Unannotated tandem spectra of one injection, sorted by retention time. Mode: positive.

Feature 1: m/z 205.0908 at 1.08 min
mz,intensity
91.0641,7
115.0643,28
116.0686,6
117.0677,31
118.0747,100
119.0772,6
128.0639,2
130.0732,17
131.0779,3
132.0889,11
140.0562,4
142.0723,21
143.0809,54
144.0877,29
145.0904,3
146.0675,45
147.0702,4
155.0667,4
159.0986,9
160.0853,3
170.0679,12
188.0780,4

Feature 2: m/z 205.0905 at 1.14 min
mz,intensity
91.0639,8
115.0635,28
116.0654,4
117.0684,29
118.0749,100
119.0772,9
127.0641,2
130.0744,16
131.0779,2
132.0889,14
133.0912,2
140.0538,2
142.0729,20
143.0810,54
144.0871,30
145.0888,2
146.0676,40
147.0710,4
155.0678,3
159.0995,10
170.0664,15
188.0785,5

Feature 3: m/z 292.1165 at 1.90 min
mz,intensity
118.0736,20
130.0731,9
132.0890,10
136.0837,6
142.0734,5
143.0802,8
144.0872,15
146.0679,50
147.0699,7
159.0973,14
170.0682,10
188.0769,100
189.0805,17

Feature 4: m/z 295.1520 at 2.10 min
mz,intensity
91.0632,18
107.0596,4
117.0660,3
118.0763,6
119.0585,40
120.0661,4
136.0846,100
137.0867,9

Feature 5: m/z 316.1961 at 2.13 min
mz,intensity
95.0945,6
102.1007,100
103.1061,6
114.1015,19
115.0476,19
123.1259,27
128.1153,15
159.1204,92
184.1742,5

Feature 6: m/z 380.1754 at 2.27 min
mz,intensity
112.0948,5
120.0903,5
127.0997,4
130.0587,10
147.0866,5
157.1128,4
183.1359,11
195.0829,4
200.1573,10
213.0942,10
227.1199,10
255.1132,12
256.1210,4
272.1403,100
273.1440,14
315.1819,43
316.1795,8
358.1551,5
375.1844,32
376.1857,6

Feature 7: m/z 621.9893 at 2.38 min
mz,intensity
226.1242,9
267.9453,8
269.9443,15
274.9364,9
289.9491,12
309.9626,8
329.9581,13
331.9540,15
349.9664,10
351.9637,19
373.9572,8
393.9744,25
413.9838,15
415.9712,14
455.9909,17
457.9799,11
475.9953,27
477.9893,43
540.0088,100
541.0140,11
558.0154,29
585.3736,8

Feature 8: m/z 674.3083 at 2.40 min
mz,intensity
130.0596,1
136.0876,1
143.1249,2
147.0845,9
171.1176,2
226.1228,1
227.1083,4
233.1341,13
234.1365,2
244.1347,100
245.1376,12
246.1378,1
261.1290,7
262.1306,1
268.1687,6
358.1745,1
407.1930,6
408.1951,1
504.2454,8
505.2497,2

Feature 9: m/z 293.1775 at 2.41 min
mz,intensity
99.0541,5
101.0341,4
102.1004,26
123.1262,10
128.1152,4
145.0578,38
146.0598,2
193.1440,3
202.1136,100
203.1155,15
228.1303,7
229.1291,3

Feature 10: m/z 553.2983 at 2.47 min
mz,intensity
130.0596,2
147.0844,14
169.1411,2
183.1549,10
184.1592,2
197.1325,2
211.1499,26
212.1525,4
227.1088,7
228.1114,1
244.1346,100
245.1372,13
246.1404,1
292.2040,3
310.2143,4
343.1995,2
407.2633,2
440.2482,2

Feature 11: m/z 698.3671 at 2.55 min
mz,intensity
129.1110,4
171.1158,6
183.1553,29
199.1143,9
211.1508,44
212.1508,7
215.1474,5
217.1248,45
218.1262,6
268.1719,22
294.1862,16
312.1974,100
313.1993,16
318.1701,43
319.1776,5
353.2554,5
365.2224,5
383.2307,12
482.2993,9
510.2932,7
528.3042,34
529.3049,6

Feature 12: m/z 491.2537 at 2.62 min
mz,intensity
120.0898,18
130.0629,2
136.0841,42
137.0864,2
147.0825,7
171.0877,3
183.1521,4
211.1478,9
217.1393,11
226.1322,3
229.1590,100
230.1619,12
235.1496,20
236.1481,3
244.1349,16
245.1349,13
246.1351,4
279.1527,4
280.1413,3
341.1855,12
342.1814,6
376.1853,3

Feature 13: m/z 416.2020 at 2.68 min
mz,intensity
99.0534,3
101.0323,2
102.1011,6
115.0482,6
123.1266,8
145.0578,17
146.0604,2
159.0727,18
162.0803,1
176.1008,1
202.1134,62
203.1178,5
216.1293,100
217.1324,10
218.1376,2
228.1302,4
229.1516,2
242.1452,5
284.1819,2
298.2034,2

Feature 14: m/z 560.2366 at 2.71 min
mz,intensity
120.0907,6
129.1104,8
141.1132,14
169.1058,15
171.0883,4
217.1365,9
226.1254,5
242.1202,5
244.1349,6
245.1187,100
246.1236,10
298.1621,5
300.1255,4
392.1855,8

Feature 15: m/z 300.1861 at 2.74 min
mz,intensity
99.0539,17
102.1009,46
103.1033,6
115.0479,14
123.1266,29
128.1172,6
143.1022,10
145.0565,75
159.0719,21
202.1145,100
203.1198,6
216.1294,49
217.1344,6
227.1411,6
228.1293,9
245.1526,18

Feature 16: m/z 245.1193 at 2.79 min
mz,intensity
98.0698,8
103.0647,7
120.0905,40
121.0930,6
137.0817,5
148.0842,4
153.0746,10
154.0810,100
155.0872,7
172.1178,16
217.1404,13

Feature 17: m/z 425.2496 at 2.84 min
mz,intensity
98.0682,2
116.0802,12
120.0896,3
126.0658,4
169.1405,64
170.1431,7
183.1555,46
184.1604,7
197.1356,38
198.1375,6
211.1511,100
212.1555,11
215.1460,14
241.1610,3
282.2205,2
310.2160,10
311.2180,2
312.1967,5

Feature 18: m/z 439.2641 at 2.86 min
mz,intensity
98.0688,3
110.0830,2
116.0792,2
126.0629,5
129.1119,2
167.1535,1
183.1559,26
184.1569,3
195.1197,3
211.1510,24
212.1528,4
229.1602,100
230.1646,15
326.2114,67
327.2127,14
328.2144,2

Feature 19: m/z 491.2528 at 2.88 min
mz,intensity
116.0805,2
120.0892,2
129.1106,2
136.0847,34
137.0878,3
183.1561,8
211.1514,7
217.1330,2
229.1600,100
230.1631,14
233.1345,11
234.1367,2
235.1499,20
236.1495,2
244.1352,4
245.1340,11
246.1351,2
261.1292,6
263.1437,3
279.1404,4
374.2090,2
376.1942,2

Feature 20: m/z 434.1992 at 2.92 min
mz,intensity
110.0820,90
120.0893,16
129.1110,67
166.0730,20
173.1371,13
176.1255,23
202.1151,24
207.1549,26
217.1357,14
221.1459,13
226.1256,37
233.1486,14
235.1275,13
244.1364,24
251.1581,22
263.1444,100
264.1493,13
289.1648,20
302.1605,12
337.1583,19
355.1660,17
382.1917,12

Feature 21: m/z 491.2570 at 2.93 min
mz,intensity
120.0925,1
129.1114,1
136.0856,33
137.0877,2
183.1562,2
190.1301,1
217.1430,1
229.1619,100
230.1646,12
235.1520,14
236.1551,3
244.1364,1
245.1355,13
246.1379,2
263.1463,1

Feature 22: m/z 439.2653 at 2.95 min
mz,intensity
98.0699,5
116.0820,3
126.0646,4
129.1119,2
167.1317,2
183.1567,23
184.1593,3
195.1209,3
211.1516,31
212.1556,3
229.1614,100
230.1644,12
231.1709,2
302.1592,2
308.2016,1
324.2319,2
326.2133,64
327.2152,13
328.2164,1

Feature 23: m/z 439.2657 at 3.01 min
mz,intensity
98.0688,5
116.0796,4
126.0637,3
129.1103,1
183.1553,28
184.1573,3
195.1184,3
211.1503,33
212.1530,4
213.1315,1
229.1602,100
230.1641,12
231.1645,1
255.1736,1
302.1534,2
324.2317,2
326.2116,73
327.2140,15
328.2136,2

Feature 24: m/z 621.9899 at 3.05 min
mz,intensity
183.1557,19
197.1335,17
245.9379,12
267.9442,10
269.9418,17
280.1699,13
287.9533,9
289.9506,10
291.9459,10
331.9578,20
351.9610,11
393.9738,38
413.9802,20
415.9734,19
455.9878,22
457.9851,11
475.9948,28
477.9875,39
478.9945,10
540.0057,100
541.0077,12
558.0187,36

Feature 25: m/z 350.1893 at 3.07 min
mz,intensity
99.0535,6
102.1020,4
120.0885,6
123.1265,10
143.1025,21
145.0569,40
146.0635,4
156.1098,4
159.0720,9
184.1353,3
202.1133,100
203.1169,14
216.1290,27
217.1339,6
227.1416,4
228.1294,7
245.1525,6
324.2233,5

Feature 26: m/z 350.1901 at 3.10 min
mz,intensity
99.0541,7
102.1009,6
115.0535,4
120.0890,9
123.1254,8
130.0740,5
143.1020,24
145.0568,36
147.0614,3
156.1070,6
159.0734,14
202.1125,100
203.1144,8
216.1301,32
217.1357,5
227.1428,4
228.1271,10
245.1508,8
324.2205,6

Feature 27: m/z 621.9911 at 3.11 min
mz,intensity
126.0012,9
197.1308,8
206.9747,9
274.9380,9
284.1541,8
289.9514,16
290.9298,16
311.9551,10
329.9612,8
331.9546,22
349.9670,9
351.9681,15
373.9716,9
393.9696,24
413.9832,24
415.9706,21
455.9895,24
457.9868,10
475.9938,20
477.9892,40
540.0056,100
558.0141,29

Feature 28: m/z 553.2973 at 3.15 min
mz,intensity
183.1258,4
195.1198,6
200.1461,31
201.1344,3
211.1494,4
228.1373,5
229.1587,97
230.1607,17
247.1170,3
269.1622,4
325.1850,3
326.2108,100
327.2131,20
328.2167,3

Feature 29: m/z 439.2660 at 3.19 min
mz,intensity
98.0702,2
116.0807,10
120.0917,2
126.0651,2
183.1560,59
184.1573,7
202.1120,1
211.1507,100
212.1548,10
229.1601,28
230.1651,3
255.1749,2
296.2353,1
324.2328,5
325.2356,1
326.2122,15
327.2121,3

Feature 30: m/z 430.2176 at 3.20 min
mz,intensity
99.0550,3
102.1007,4
115.0480,8
123.1247,5
159.0725,20
160.0771,2
173.1357,2
176.1012,2
216.1300,100
217.1326,15
242.1449,7
243.1474,1

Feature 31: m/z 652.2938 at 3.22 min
mz,intensity
136.0828,6
171.0834,4
183.1555,12
211.1518,25
226.1304,4
229.1601,10
233.1365,13
261.1328,8
279.1395,100
280.1416,17
374.2050,6
442.1993,7

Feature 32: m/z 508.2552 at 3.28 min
mz,intensity
120.0901,19
129.1112,8
136.0847,69
147.1208,15
155.0894,62
183.1559,48
217.1407,76
218.1426,12
226.1604,18
229.1593,10
233.1341,22
240.1756,19
244.1709,100
245.1455,9
252.1393,41
261.1280,22
304.6967,10
337.2272,94
338.2320,18
365.2214,54
366.2203,10
484.2921,13

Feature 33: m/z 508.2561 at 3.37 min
mz,intensity
120.0915,23
127.0962,7
136.0851,54
147.1213,17
155.0892,49
183.1552,28
217.1398,76
218.1412,10
226.1613,12
233.1328,34
240.1760,14
244.1715,88
245.1452,21
252.1386,39
261.1278,16
304.6984,9
337.2267,100
338.2281,15
365.2211,57
366.2199,11
399.2029,7
484.2897,14

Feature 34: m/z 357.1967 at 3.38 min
mz,intensity
99.0526,16
101.0337,6
102.1015,6
115.0487,14
123.1262,15
143.1029,22
145.0580,33
159.0728,41
160.0769,6
197.1386,3
202.1136,92
203.1148,10
216.1295,100
217.1335,12
227.1446,6
228.1287,9
242.1423,10
245.1537,4
250.1542,4
324.2195,9

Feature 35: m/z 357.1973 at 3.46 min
mz,intensity
95.0944,3
99.0534,8
101.0332,4
102.1008,15
115.0498,10
123.1249,13
126.0646,4
143.1023,31
144.0751,3
145.0580,19
156.1119,5
159.0724,31
184.1390,3
202.1133,72
203.1187,8
216.1289,100
217.1317,10
227.1411,5
228.1287,7
242.1441,6
245.1533,9
324.2213,12

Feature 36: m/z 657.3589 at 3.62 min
mz,intensity
169.1391,2
171.1562,8
195.1170,2
197.1340,3
199.1492,12
200.1543,1
213.1307,1
263.1439,55
264.1465,8
280.2032,1
296.1994,3
298.2150,2
360.1948,100
361.1966,19
362.1991,2
395.2655,1
459.2567,3

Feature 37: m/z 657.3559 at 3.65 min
mz,intensity
126.0644,2
166.0912,1
167.1232,1
169.1405,2
171.1556,7
172.1568,1
195.1177,2
197.1343,4
199.1503,10
200.1531,2
263.1450,50
264.1471,8
280.2057,2
296.1981,3
298.2156,2
324.1940,1
360.1950,100
361.1979,20
362.1980,3
395.2671,1
459.2588,2

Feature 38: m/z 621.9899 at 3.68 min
mz,intensity
120.0919,9
189.0949,11
211.1449,9
233.1682,18
261.1633,10
274.9345,11
287.9530,10
289.9477,13
290.9362,9
318.1829,14
331.9553,21
351.9648,12
393.9715,29
413.9781,27
415.9748,20
455.9889,17
475.9952,22
477.9913,41
478.9926,8
540.0081,100
541.0123,9
558.0203,26

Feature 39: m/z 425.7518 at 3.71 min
mz,intensity
145.0567,17
169.1397,15
171.1228,16
184.1411,37
197.1367,16
199.1165,19
202.1127,100
203.1183,10
228.1263,12
245.1569,20
263.1427,19
284.1915,12
284.6882,68
285.1897,44
296.2010,11
297.6958,11
298.1818,33
324.2211,11
367.2580,11
369.2487,10
384.7354,11
397.2482,22

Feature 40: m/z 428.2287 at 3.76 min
mz,intensity
123.1269,11
143.1033,13
169.1404,36
171.1213,34
184.1401,30
197.1354,55
199.1164,61
202.1141,76
203.1159,10
245.1542,15
263.1436,62
264.1476,15
280.1717,27
284.6882,49
285.1925,35
296.2019,45
298.1815,100
299.1828,20
369.2514,24
395.2621,11
397.2457,80
398.2487,16

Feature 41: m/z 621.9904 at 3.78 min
mz,intensity
125.9990,8
269.9438,11
287.9551,9
289.9467,18
290.9320,14
291.9438,9
311.9543,12
318.1803,10
329.9642,8
331.9596,15
351.9628,10
353.9586,8
393.9720,27
413.9818,24
415.9747,12
455.9899,20
457.9853,12
475.9976,28
477.9900,49
540.0079,100
541.0112,13
558.0199,30

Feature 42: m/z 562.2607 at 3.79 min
mz,intensity
120.0915,31
129.1099,15
136.0848,10
166.0960,12
169.1406,17
181.1057,13
209.1001,8
217.1413,20
226.1601,47
245.1355,15
261.1298,8
263.1455,100
264.1512,20
274.1617,9
292.1708,11
303.1847,8
326.1778,17
355.2157,10
373.2248,18
389.2174,18
489.2358,9
536.2866,24

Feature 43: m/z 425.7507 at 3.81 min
mz,intensity
120.0921,13
123.1243,11
143.1034,17
145.0583,13
169.1415,27
171.1211,44
184.1403,20
197.1359,62
199.1153,51
202.1146,50
245.1560,12
263.1439,64
280.1725,31
284.6888,58
285.1891,34
296.2010,46
298.1815,100
299.1852,10
360.1948,15
369.2539,24
397.2470,71
398.2452,12

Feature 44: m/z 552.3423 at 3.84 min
mz,intensity
98.0702,2
126.0633,1
183.1555,27
184.1582,4
211.1507,56
212.1540,8
229.1606,100
230.1642,15
231.1646,1
244.1329,1
255.1766,2
306.2234,5
307.2210,1
324.2321,9
325.2342,2
342.2424,5
421.2834,2
439.2940,3

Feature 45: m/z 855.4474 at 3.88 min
mz,intensity
169.1418,7
197.1343,8
199.1160,6
226.1289,4
244.1339,6
263.1438,35
264.1437,5
296.2014,9
298.1806,21
299.1824,4
341.1844,12
360.1954,100
361.1991,14
369.2535,8
395.2593,5
397.2479,38
398.2454,11
459.2623,5
468.3185,7
478.2961,5
496.3126,26
497.3148,8

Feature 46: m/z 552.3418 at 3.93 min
mz,intensity
126.0648,2
181.1059,1
183.1559,21
184.1574,2
211.1511,55
212.1529,6
226.1278,2
229.1602,100
230.1639,13
231.1657,2
244.1344,4
255.1736,2
296.2348,2
306.2214,5
307.2235,2
308.2010,1
324.2328,8
325.2325,1
341.1863,2
342.2415,4
421.2875,2
439.2937,2

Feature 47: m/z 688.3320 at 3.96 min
mz,intensity
116.0796,15
127.0954,9
155.0880,27
169.1400,76
170.1440,8
197.1299,26
245.1332,8
263.1425,7
310.1421,9
336.2003,7
338.1372,100
339.1404,12
367.2364,7
385.2234,8
385.7297,6
391.1995,7
393.2278,6
409.2096,61
410.2288,9
437.2032,40
438.2084,12
573.3127,9

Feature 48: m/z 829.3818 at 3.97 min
mz,intensity
115.0961,6
181.1066,5
195.1163,5
198.1299,5
209.0981,10
226.1239,28
244.1343,40
245.1378,9
296.1652,8
323.1759,12
341.1858,100
342.1875,18
377.2197,5
395.2303,10
406.2137,8
434.2036,24
435.2059,5
436.2520,7
526.2702,13
531.2574,7
645.3452,5
673.3414,12

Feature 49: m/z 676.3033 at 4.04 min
mz,intensity
104.0634,6
120.0897,9
129.1123,8
166.0942,7
169.1398,7
181.1057,14
197.1347,6
201.1150,8
209.0995,8
217.1412,17
226.1617,30
245.1344,13
263.1451,100
264.1487,28
326.1764,9
327.1798,5
360.1916,6
371.2124,5
376.1713,18
389.2256,10
431.2199,6
489.2335,6

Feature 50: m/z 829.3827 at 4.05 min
mz,intensity
115.0963,5
198.1319,6
209.0998,10
226.1248,24
244.1348,41
245.1362,9
278.1552,4
296.1676,5
306.1496,4
323.1769,10
341.1861,100
342.1877,20
395.2324,11
406.2108,10
408.2622,4
434.2056,21
435.2117,5
436.2567,7
526.2706,11
531.2604,8
645.3442,7
673.3403,12

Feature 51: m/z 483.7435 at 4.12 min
mz,intensity
140.0798,8
169.1406,64
171.1555,7
185.0967,8
197.1341,70
198.1375,9
263.1441,100
264.1470,16
292.1334,12
294.1851,12
296.2008,73
297.2029,12
310.1419,26
360.1947,47
361.1978,11
367.2729,9
381.2130,25
393.2498,19
395.2657,34
396.2719,9
409.2105,32
410.2108,7

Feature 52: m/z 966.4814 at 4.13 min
mz,intensity
169.1403,4
195.1168,1
197.1351,2
263.1445,19
264.1469,4
292.1352,1
296.2014,2
310.1438,3
360.1951,100
361.1961,18
362.1980,2
381.2142,6
382.2188,1
409.2087,17
410.2108,3
459.2595,2
480.2808,5
481.2849,1
508.2771,19
509.2780,4
607.3430,3

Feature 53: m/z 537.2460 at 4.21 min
mz,intensity
115.0980,8
120.0898,14
129.1113,42
136.0851,23
169.1387,16
181.1086,12
195.1176,12
197.1356,14
217.1416,28
226.1606,49
227.1625,14
240.1422,22
245.1323,20
258.1484,13
261.1258,13
263.1445,100
264.1486,14
274.1609,9
306.2241,16
326.1733,14
371.1887,16
389.1956,19

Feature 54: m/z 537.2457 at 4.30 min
mz,intensity
120.0898,17
129.1112,25
136.0835,9
169.1400,14
195.1173,7
197.1356,17
209.0998,7
213.1298,8
217.1400,26
226.1612,43
240.1405,18
241.1277,9
245.1331,12
258.1466,12
263.1444,100
264.1470,19
326.1769,17
355.2000,7
371.1920,10
372.1729,7
376.1742,8
389.2002,14

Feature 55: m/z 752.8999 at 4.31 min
mz,intensity
126.0639,2
167.1245,1
169.1395,1
183.1547,3
195.1188,4
197.1353,3
211.1509,4
263.1446,50
264.1472,9
296.2003,2
308.2009,4
360.1954,100
361.1977,17
362.1998,2
391.2339,2
395.2667,2
409.2492,3
459.2596,2
537.3009,3
620.3394,1
638.3536,4
733.4251,1

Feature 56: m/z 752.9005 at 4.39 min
mz,intensity
126.0622,3
169.1414,1
183.1573,2
195.1172,3
197.1340,2
211.1483,4
230.1202,2
263.1451,51
264.1485,8
296.2015,2
308.2011,5
360.1955,100
361.1983,20
362.2004,3
391.2352,2
409.2473,4
424.7518,1
459.2647,1
537.3044,3
638.3563,4
639.3547,2
733.4228,1

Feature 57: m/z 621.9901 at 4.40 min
mz,intensity
269.9381,15
274.9403,8
287.9491,9
289.9475,16
290.9294,12
311.9489,12
329.9634,9
331.9593,23
349.9632,7
351.9671,15
373.9627,11
393.9742,40
411.9834,6
413.9819,25
415.9742,19
455.9892,17
457.9835,11
475.9954,23
477.9917,38
540.0081,100
541.0091,24
558.0192,40

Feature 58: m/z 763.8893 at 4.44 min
mz,intensity
126.0685,4
183.1566,8
211.1519,14
263.1442,41
264.1509,8
308.1984,6
360.1956,100
361.1992,17
382.1764,4
707.4009,14
707.8949,8

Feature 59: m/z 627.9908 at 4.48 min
mz,intensity
136.0849,100
169.1388,29
170.1413,11
181.1037,52
183.1529,11
197.1335,29
202.1121,13
211.1501,11
230.1138,10
231.1779,36
258.1008,10
264.1392,13
275.1062,25
280.1709,12
292.1343,90
293.1356,13
310.2195,11
342.2087,14
393.2366,10
421.1787,35
422.1823,9
510.8010,12

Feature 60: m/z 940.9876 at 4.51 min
mz,intensity
136.0846,38
169.1407,13
181.1041,34
183.1533,14
197.1336,17
211.1505,22
231.1772,19
258.1103,13
264.1378,10
275.1071,17
292.1345,100
293.1337,18
310.2155,15
324.2336,13
404.1482,9
421.1754,68
422.1768,19
441.3080,36
442.3101,11
615.8768,11
617.2979,10
730.3790,12

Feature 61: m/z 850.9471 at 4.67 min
mz,intensity
169.1414,45
183.1558,16
197.1343,11
211.1506,28
231.1770,46
310.2153,9
324.2326,13
338.1384,49
339.1411,8
409.2104,57
410.2179,12
437.2057,100
438.2076,19
441.3077,27
461.2719,11
510.8034,7
517.8114,7
550.2878,26
551.2916,7
607.3108,11
615.8748,7
616.8516,7

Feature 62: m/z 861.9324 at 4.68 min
mz,intensity
169.1416,75
183.1554,27
197.1367,21
211.1507,36
231.1763,54
324.2332,15
338.1395,67
339.1394,13
409.2077,65
410.2215,15
437.2046,100
438.2070,26
441.3062,33
500.2960,15
550.2854,29
649.8179,22
650.3179,13
740.8947,12
741.9326,16
742.4510,14
754.8910,17
755.3888,15

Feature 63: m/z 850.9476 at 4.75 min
mz,intensity
169.1405,41
183.1565,23
197.1348,8
211.1508,37
231.1770,65
310.2178,11
324.2361,25
338.1378,77
339.1420,12
409.2102,72
410.2181,10
437.2040,100
438.2091,16
441.3093,35
442.3115,9
461.2694,7
510.8060,9
511.3069,8
517.8094,10
550.2834,26
607.3093,15
711.3890,8

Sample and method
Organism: Xanthomonas retroflexus and Paenibacillus amylolyticus
Instrument: microTOF LC
Time: 24 h
Extract: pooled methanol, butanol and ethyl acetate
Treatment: co-culture interaction zone
Medium: 50% tryptic soy agar
Title: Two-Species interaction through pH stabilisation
